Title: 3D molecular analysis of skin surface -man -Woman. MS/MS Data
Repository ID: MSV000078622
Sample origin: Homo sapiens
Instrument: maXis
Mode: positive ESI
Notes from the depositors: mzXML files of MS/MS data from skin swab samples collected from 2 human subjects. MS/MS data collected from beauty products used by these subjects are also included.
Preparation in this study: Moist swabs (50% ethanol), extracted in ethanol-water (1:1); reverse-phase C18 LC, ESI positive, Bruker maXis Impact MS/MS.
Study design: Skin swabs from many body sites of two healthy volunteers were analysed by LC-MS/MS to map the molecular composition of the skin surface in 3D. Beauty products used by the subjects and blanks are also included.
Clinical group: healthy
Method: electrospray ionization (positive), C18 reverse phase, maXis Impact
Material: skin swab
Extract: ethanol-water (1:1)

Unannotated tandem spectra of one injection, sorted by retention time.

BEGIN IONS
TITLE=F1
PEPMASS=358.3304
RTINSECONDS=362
109.0994 30
167.1913 21
206.8090 21
235.1721 26
269.2470 83
270.2538 43
284.1610 24
293.2059 23
296.2261 23
296.2956 39
303.1578 22
356.1532 26
356.3797 30
358.3305 100
END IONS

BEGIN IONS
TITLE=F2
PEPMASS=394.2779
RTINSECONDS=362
123.0316 98
169.0855 93
173.0576 79
177.1181 77
191.1805 77
222.1222 88
238.0129 77
268.2569 86
309.1576 84
337.2001 100
362.1485 81
370.1531 77
375.2052 89
379.2444 88
END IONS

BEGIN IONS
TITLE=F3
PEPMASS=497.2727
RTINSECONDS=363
87.9443 25
135.0511 30
227.1304 29
259.1281 25
275.0139 28
280.0700 24
305.1783 28
366.1289 28
369.2811 24
377.1627 29
485.4585 25
495.3055 43
495.3401 34
497.2681 100
END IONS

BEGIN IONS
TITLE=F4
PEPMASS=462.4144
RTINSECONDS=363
131.8234 20
159.1940 21
290.2118 22
312.3297 57
313.3270 32
357.3627 20
371.1602 28
376.1662 20
382.0833 19
400.3880 21
435.2035 20
460.3645 50
460.3956 20
462.4162 100
END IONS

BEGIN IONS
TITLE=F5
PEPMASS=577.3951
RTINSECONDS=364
124.0759 36
177.1078 34
221.1415 40
311.2997 32
316.6704 44
333.1708 36
363.1230 38
449.2440 36
519.2285 34
528.5208 37
534.2461 32
573.6701 32
575.3470 39
577.3885 100
END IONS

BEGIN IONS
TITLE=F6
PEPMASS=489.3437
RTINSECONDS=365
121.1057 26
130.0609 32
143.0861 26
161.1283 26
171.1110 26
236.1671 30
248.1309 28
269.0860 31
403.2469 29
410.1822 28
486.3736 100
487.2639 27
487.3749 37
489.3364 66
END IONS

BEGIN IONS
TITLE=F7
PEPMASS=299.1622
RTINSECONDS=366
117.0706 12
135.0579 17
136.1216 15
167.1452 12
169.0132 11
197.8278 14
201.0882 15
211.8046 12
237.2063 13
241.9810 15
244.2213 12
249.0626 15
283.2353 13
299.1622 100
END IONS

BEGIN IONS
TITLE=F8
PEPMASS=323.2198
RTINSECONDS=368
105.0675 13
109.0997 11
120.0917 10
189.1802 12
227.1636 12
232.8194 12
233.0685 10
235.1482 21
247.0913 15
261.2116 12
265.1828 15
307.2611 11
321.2347 16
323.2188 100
END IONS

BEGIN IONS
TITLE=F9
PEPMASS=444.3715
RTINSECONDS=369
125.8848 15
130.9977 18
150.1341 15
218.1424 22
226.1628 16
283.2767 14
338.3367 17
359.2239 15
365.1471 14
389.2003 21
429.2872 14
440.5385 14
442.2067 15
444.3723 100
END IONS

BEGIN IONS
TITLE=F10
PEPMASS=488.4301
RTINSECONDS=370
155.8320 13
180.0997 12
273.1436 12
282.1419 15
289.0059 12
294.3147 14
315.1775 12
348.2603 11
385.1076 13
394.1663 19
427.3095 12
472.3580 15
486.3694 15
488.4299 100
END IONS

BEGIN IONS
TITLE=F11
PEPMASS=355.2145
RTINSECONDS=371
107.0704 100
187.0278 23
189.1663 24
275.2585 34
279.1948 20
292.1373 21
295.2226 24
296.2231 24
303.1652 20
308.0463 24
339.2612 24
353.1839 20
353.2625 20
353.3025 23
END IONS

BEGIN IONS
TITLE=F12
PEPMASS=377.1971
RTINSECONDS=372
167.1478 6
177.1475 5
207.1042 5
211.1072 6
213.0868 6
258.8046 6
287.6949 6
297.2363 100
298.2450 15
312.1395 5
316.1501 6
316.1784 6
357.3138 6
377.1924 11
END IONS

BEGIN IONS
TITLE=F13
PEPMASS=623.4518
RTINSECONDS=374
177.1119 28
187.0694 23
199.1232 28
276.1471 25
295.1416 24
321.2386 36
323.2215 56
324.2198 100
407.2368 28
411.4485 28
620.5086 89
621.3604 57
621.5137 35
621.8203 25
END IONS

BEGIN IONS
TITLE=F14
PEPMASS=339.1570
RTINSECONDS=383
262.1419 16
263.2289 18
279.1925 17
291.1552 15
296.1788 16
299.1385 17
299.1660 18
301.1437 44
324.3195 38
324.3593 16
337.0948 31
337.1277 16
337.1935 22
339.1593 100
END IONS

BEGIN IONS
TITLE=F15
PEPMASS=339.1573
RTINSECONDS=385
123.9608 9
144.9563 9
209.1343 11
213.1655 8
223.2037 10
223.7601 9
231.0132 9
244.9874 9
245.1432 9
286.9093 10
301.1399 100
337.1023 9
337.2335 17
339.1523 39
END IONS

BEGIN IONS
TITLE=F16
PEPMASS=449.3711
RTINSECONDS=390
127.0305 12
135.0038 12
255.9718 13
292.6884 14
302.2785 11
365.1483 14
383.1564 18
407.2487 12
407.3370 13
408.4826 18
445.0732 11
446.4238 21
447.2802 13
449.3678 100
END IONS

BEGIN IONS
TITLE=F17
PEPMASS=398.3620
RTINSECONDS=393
95.0841 7
161.1332 5
207.0897 5
241.1983 6
261.7486 6
265.2245 5
281.2133 5
309.2789 12
310.2766 6
319.1142 5
324.1049 5
340.9859 5
352.2231 5
398.3621 100
END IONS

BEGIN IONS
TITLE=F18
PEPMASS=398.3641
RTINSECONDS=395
107.0822 8
125.0754 8
209.1166 7
240.1393 7
247.2097 7
271.1573 8
309.2776 21
314.2348 8
331.1937 9
337.2285 16
344.1980 8
348.6763 8
376.2585 8
398.3637 100
END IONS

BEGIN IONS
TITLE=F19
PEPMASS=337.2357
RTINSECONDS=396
121.0135 29
167.1090 39
262.1640 35
264.0816 27
264.1462 37
265.0656 16
310.6817 26
335.1240 31
335.1772 32
335.2151 30
335.2495 26
337.2319 100
END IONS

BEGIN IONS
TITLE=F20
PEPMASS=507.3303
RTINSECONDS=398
131.0521 5
210.1135 6
213.2231 5
303.2688 5
309.2781 14
346.0872 5
393.8936 5
408.6956 5
449.7963 5
451.2156 7
461.7562 5
504.4309 6
505.3015 8
507.3303 100
END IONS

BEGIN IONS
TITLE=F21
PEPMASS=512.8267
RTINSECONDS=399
90.0412 63
133.0807 67
137.1311 66
222.1489 83
227.1152 67
276.1634 82
309.2837 74
323.2164 82
399.2717 64
455.3197 78
467.9090 62
506.2991 83
509.3504 100
510.8230 80
END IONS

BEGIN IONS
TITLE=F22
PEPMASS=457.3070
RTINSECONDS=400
116.0713 44
191.1970 43
192.1806 74
209.1970 48
210.1249 51
228.2047 48
295.2404 49
323.1053 47
377.3206 45
398.2462 44
401.3022 47
414.2381 48
455.3106 100
457.3030 68
END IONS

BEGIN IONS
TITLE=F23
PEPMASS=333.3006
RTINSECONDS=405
91.0582 58
127.1539 66
135.9336 55
138.0205 53
189.1580 51
203.9571 66
218.0922 64
233.0682 55
271.1693 53
275.0039 59
293.2130 100
299.2379 54
316.2809 58
319.2893 58
END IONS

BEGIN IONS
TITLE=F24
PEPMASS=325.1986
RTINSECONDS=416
99.0011 26
100.9872 31
101.0272 20
133.8212 29
211.1015 31
245.2240 19
269.1382 27
279.2381 26
285.2765 33
291.1993 22
303.2970 31
306.2397 26
322.6589 24
325.1982 100
END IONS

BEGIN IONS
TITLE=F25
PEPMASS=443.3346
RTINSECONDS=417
145.1839 4
173.0735 5
246.0786 4
256.2306 4
314.1717 4
328.0542 4
350.2839 4
382.3091 4
404.1945 4
425.3704 4
425.6578 4
441.2943 4
441.6584 4
443.3334 100
END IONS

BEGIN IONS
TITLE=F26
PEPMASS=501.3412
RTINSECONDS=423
125.0999 12
149.1309 13
246.1316 12
250.0499 13
259.1921 15
279.1602 20
353.2774 12
355.7092 11
481.3585 11
493.1181 16
495.9904 13
498.3648 15
499.3716 34
501.3369 100
END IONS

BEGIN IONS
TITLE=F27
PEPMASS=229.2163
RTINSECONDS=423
99.0842 97
111.0812 76
131.0021 17
159.1161 63
159.1387 71
161.1105 58
183.1062 59
191.1752 73
198.1023 25
203.1253 100
END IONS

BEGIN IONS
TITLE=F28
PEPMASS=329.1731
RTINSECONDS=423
97.8854 12
105.0266 14
143.1098 13
189.0240 10
249.2260 11
267.1664 13
269.1380 12
279.1681 18
289.1211 9
289.1448 12
310.2994 10
312.1922 10
327.3840 13
329.1712 100
END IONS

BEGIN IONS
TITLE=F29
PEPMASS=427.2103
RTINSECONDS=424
128.9851 6
198.9859 6
203.1851 6
209.2148 6
249.0159 6
294.2811 6
311.2856 11
356.2954 7
385.1865 6
395.7411 7
409.3525 8
424.9604 6
425.2171 9
427.2101 100
END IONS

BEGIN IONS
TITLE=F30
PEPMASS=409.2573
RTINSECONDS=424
139.0139 8
210.8213 8
270.1383 8
296.3330 9
325.2741 9
325.7336 8
327.1679 10
336.3171 9
349.2867 10
367.0514 9
387.1732 8
394.9972 8
407.1931 10
409.2562 100
END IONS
